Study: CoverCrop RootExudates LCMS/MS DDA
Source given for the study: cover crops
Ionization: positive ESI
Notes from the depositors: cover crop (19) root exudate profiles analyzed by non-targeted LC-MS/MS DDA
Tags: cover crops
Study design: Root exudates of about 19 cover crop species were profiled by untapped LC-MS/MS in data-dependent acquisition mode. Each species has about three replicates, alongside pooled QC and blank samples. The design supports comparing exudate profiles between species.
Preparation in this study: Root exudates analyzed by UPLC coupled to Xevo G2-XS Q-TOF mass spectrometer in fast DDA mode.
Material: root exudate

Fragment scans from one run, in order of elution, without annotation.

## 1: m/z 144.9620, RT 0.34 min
66.0164 24
66.0213 104
68.9820 999
84.9597 108

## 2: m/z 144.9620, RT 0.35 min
66.0182 151
68.9825 999
82.0153 33
84.9573 48
84.9650 113
86.9621 21
90.0611 24

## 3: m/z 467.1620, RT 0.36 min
126.0546 209
145.0491 118
162.0758 679
186.0801 112
198.9387 566
198.9470 312
214.1074 231
222.9412 167
223.9442 181
240.0903 156
252.0924 109
270.0971 297
287.1263 966
288.1140 168
288.1251 132
305.1369 257
306.1414 117
312.9160 286
324.1277 233
358.1507 98
376.1529 262
376.1680 257
380.8666 116
431.1640 105
432.1343 132
432.1556 595
449.1792 999
450.1783 261

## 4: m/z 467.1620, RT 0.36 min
126.0562 458
144.0641 311
162.0764 715
186.0772 124
198.9378 462
198.9504 258
214.1068 236
214.1165 198
222.9428 226
223.9418 119
240.0870 178
270.0931 183
270.1072 280
287.1243 717
288.1059 187
288.1205 303
305.1414 246
312.9220 222
324.1291 549
324.1451 132
376.1620 565
379.8617 121
380.8730 150
431.1651 334
432.1491 666
433.1517 172
449.1763 999
450.1848 114

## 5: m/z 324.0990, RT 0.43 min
61.0302 32
85.0259 58
85.0316 102
91.0412 43
96.0424 54
96.0503 30
97.0285 58
102.0572 22
103.0383 57
103.0444 26
109.0258 22
109.0312 37
114.0532 46
117.0549 48
126.0559 104
127.0359 46
127.0421 59
139.9185 26
144.0657 719
145.0449 76
145.0515 121
145.0660 39
162.0760 999
163.0792 23
186.0801 28
222.0804 43
240.0916 214
270.0961 27

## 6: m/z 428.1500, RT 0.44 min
103.0392 83
104.0733 42
128.0757 42
139.9114 35
139.9199 41
141.9125 86
146.0792 54
146.0866 46
170.0792 115
170.0919 30
186.0770 40
188.0928 373
200.0934 166
205.0778 29
212.0925 79
214.1174 27
230.1017 645
231.1065 58
248.1119 999
248.1211 453
249.1233 96
266.1073 52
266.1212 33
267.1381 28
332.1299 29
350.1398 61
410.1616 166
410.1758 130

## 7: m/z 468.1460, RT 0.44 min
97.0265 27
97.0323 25
123.9483 28
162.0759 44
173.0786 26
206.0592 27
210.0724 27
228.0890 33
270.0958 272
270.1096 47
288.1081 999
289.1164 97
305.1276 40
306.1183 88
306.1321 129
324.1329 28
347.0986 25
366.9184 41
366.9323 28
367.1175 26
368.9325 41
422.1642 25
432.1343 28
432.1533 45
433.1509 27
450.1403 36
450.1571 103
450.1756 60

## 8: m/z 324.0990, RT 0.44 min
60.0456 74
73.0272 41
81.0295 33
85.0284 83
91.0402 36
97.0319 77
101.0227 27
109.0223 27
112.0433 38
114.0532 36
114.0609 35
117.0501 36
117.0586 28
126.0559 62
127.0408 152
127.0471 68
144.0653 679
144.0780 93
145.0500 299
145.0761 32
145.0836 44
146.0508 34
162.0763 999
163.0843 62
186.0724 28
186.0830 33
240.0898 177
288.1115 30

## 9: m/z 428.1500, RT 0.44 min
85.0281 53
97.0279 62
103.0415 95
104.0700 136
140.0432 46
146.0812 144
156.0611 29
158.0789 36
162.8120 29
170.0832 244
182.0804 31
188.0945 409
189.0930 41
200.0922 247
212.0928 121
218.1016 53
230.1019 790
231.1094 64
248.1130 999
249.1168 101
266.1224 44
284.1100 26
332.1372 49
350.1340 26
350.1507 70
351.1477 38
410.1664 288
411.1708 66

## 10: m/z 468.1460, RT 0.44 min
110.0615 38
144.0687 67
162.0742 164
163.0866 41
168.0641 45
170.0779 44
187.0699 34
196.0942 40
210.0755 37
216.0947 71
224.1116 49
240.0938 107
242.1065 68
246.1211 35
269.1158 41
270.0995 515
288.1081 999
289.1066 120
305.1402 88
306.1365 89
307.1209 44
384.1369 44
402.1616 88
432.1370 41
432.1575 197
432.1869 34
450.1503 96
450.1699 90

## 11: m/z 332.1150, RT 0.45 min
93.0470 23
95.0652 54
97.0331 38
110.0717 601
111.0557 102
153.0638 112
156.0744 76
156.0831 43
171.0765 59
201.0157 59
201.0235 32
209.0917 218
218.0962 26
227.1042 21
236.1024 132
239.1032 67
254.1156 519
255.1127 57
256.1328 35
258.1203 36
268.1270 57
271.1303 29
286.1401 999
287.1401 109
288.1604 53
300.1216 373
301.1221 34
314.1303 23

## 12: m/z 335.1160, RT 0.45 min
95.0597 42
109.0763 37
125.0731 26
137.0706 173
155.0815 180
173.0920 999
174.0944 44

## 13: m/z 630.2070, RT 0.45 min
127.0387 75
144.0668 115
145.0507 50
162.0758 614
163.0806 37
240.0879 62
288.1087 134
306.1178 195
324.1285 999
325.1292 76
450.1593 46
468.1694 410
468.1863 145
469.1744 62
612.2125 27

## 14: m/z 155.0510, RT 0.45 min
54.0382 49
55.0541 63
69.0480 138
80.0552 175
81.0448 999
82.0541 105
82.0610 113
82.0678 87
83.0587 356
84.0664 136
85.0747 70
85.0790 73
92.0490 44
94.0502 44
95.0210 44
95.0616 262
95.0686 80
108.0693 49
109.0446 51
109.0525 73
109.0768 550
110.0594 61
110.0733 70
112.0884 281
123.0622 56
125.0685 53
137.0694 57
137.0751 62

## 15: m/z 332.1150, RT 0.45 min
83.0585 53
95.0572 55
95.0630 62
97.0300 34
107.0632 46
109.0447 34
110.0732 504
111.0551 360
141.0665 159
153.0660 392
155.0116 42
156.0767 109
171.0784 527
209.0932 239
218.0967 64
236.1002 140
236.1128 29
239.1003 53
254.1157 636
255.1102 31
255.1239 43
258.1358 27
268.1301 142
271.1306 36
286.1419 999
287.1396 45
300.1182 329
314.1496 80

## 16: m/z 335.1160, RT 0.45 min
95.0609 54
109.0780 37
137.0711 185
155.0816 201
173.0919 999
174.0950 43

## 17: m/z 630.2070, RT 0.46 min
127.0395 26
144.0659 123
145.0469 28
162.0762 695
240.0893 48
288.1089 155
306.1202 177
324.1285 999
325.1308 59
432.1563 23
450.1581 46
468.1718 488
469.1772 70
612.2128 25

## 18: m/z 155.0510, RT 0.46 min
71.0107 29
81.0458 763
82.0547 123
82.0648 75
83.0616 35
84.0495 28
85.0781 59
85.0885 27
92.0479 138
95.0619 999
96.0672 123
107.0592 62
107.0650 123
108.0686 71
109.0418 27
109.0731 240
110.0607 63
110.0715 36
110.0804 28
111.0511 35
111.9747 34
112.0605 41
112.0865 57
112.0951 46
113.0627 38
118.0543 29
126.0718 29
137.0710 274

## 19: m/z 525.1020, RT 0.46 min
125.0946 603
145.0481 362
145.0615 552
173.0909 414
184.0574 414
186.0787 414
187.0679 397
191.0786 362
200.0877 500
200.1112 397
240.1027 379
262.0689 397
275.1203 431
280.0779 362
299.0811 999
318.1013 483
328.1057 379
328.1340 414
345.1305 483
346.1211 473
350.1123 759
363.1087 828
364.1145 379
364.1328 431
392.1581 673
394.4632 603
461.1617 414
479.1081 655

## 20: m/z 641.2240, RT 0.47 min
173.0919 999
174.0939 38
335.1457 90
479.1848 86

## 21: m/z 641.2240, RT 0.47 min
155.0853 22
173.0913 999
174.0968 51
335.1451 108
479.1856 69
479.2016 28

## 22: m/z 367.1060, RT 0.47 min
96.0432 613
96.0483 242
97.0313 375
98.0569 158
101.0304 114
111.0542 313
123.0632 217
126.0509 167
126.0590 815
127.0367 212
127.0492 293
127.0546 154
139.0483 343
141.0639 117
144.0625 445
144.0701 398
151.0468 405
152.0487 223
169.0501 201
169.0590 982
169.0687 999
169.1009 117
187.0661 234
187.0734 559
187.0835 307
205.0862 587
206.1222 120
288.1157 117

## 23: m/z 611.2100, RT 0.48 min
287.1231 999
288.1270 102
449.1745 526
450.1805 76

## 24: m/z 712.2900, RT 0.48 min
244.1543 528
245.1581 60
406.2069 999
407.2151 87
550.2452 60

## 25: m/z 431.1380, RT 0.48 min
161.0721 115
191.0816 67
209.0930 32
221.0911 27
233.0918 55
251.1020 599
252.1045 54
269.1132 999
270.1024 33
270.1166 91

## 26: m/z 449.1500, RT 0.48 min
209.0921 30
215.0911 26
233.0930 130
251.1020 395
252.1051 35
269.1128 987
270.1125 76
287.1239 999
288.1177 46
288.1382 46
413.1564 29
431.1653 168
431.1891 22
432.1701 37

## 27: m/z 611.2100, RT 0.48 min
287.1229 999
288.1208 43
288.1338 52
449.1759 551
450.1777 68

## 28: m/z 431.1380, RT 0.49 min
161.0702 147
161.0776 57
191.0825 57
209.0915 34
221.0927 37
233.0931 59
251.1029 730
252.1074 84
269.1129 999
270.1152 114

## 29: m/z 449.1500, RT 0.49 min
209.0928 36
227.1033 39
233.0951 84
251.1025 410
252.1072 49
269.1130 895
270.1152 95
287.1234 999
288.1224 38
288.1376 35
413.1617 29
431.1674 210
432.1638 30
449.1496 26

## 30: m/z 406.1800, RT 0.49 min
144.0654 69
145.0502 25
162.0758 125
226.1433 26
244.1541 999
245.1574 129
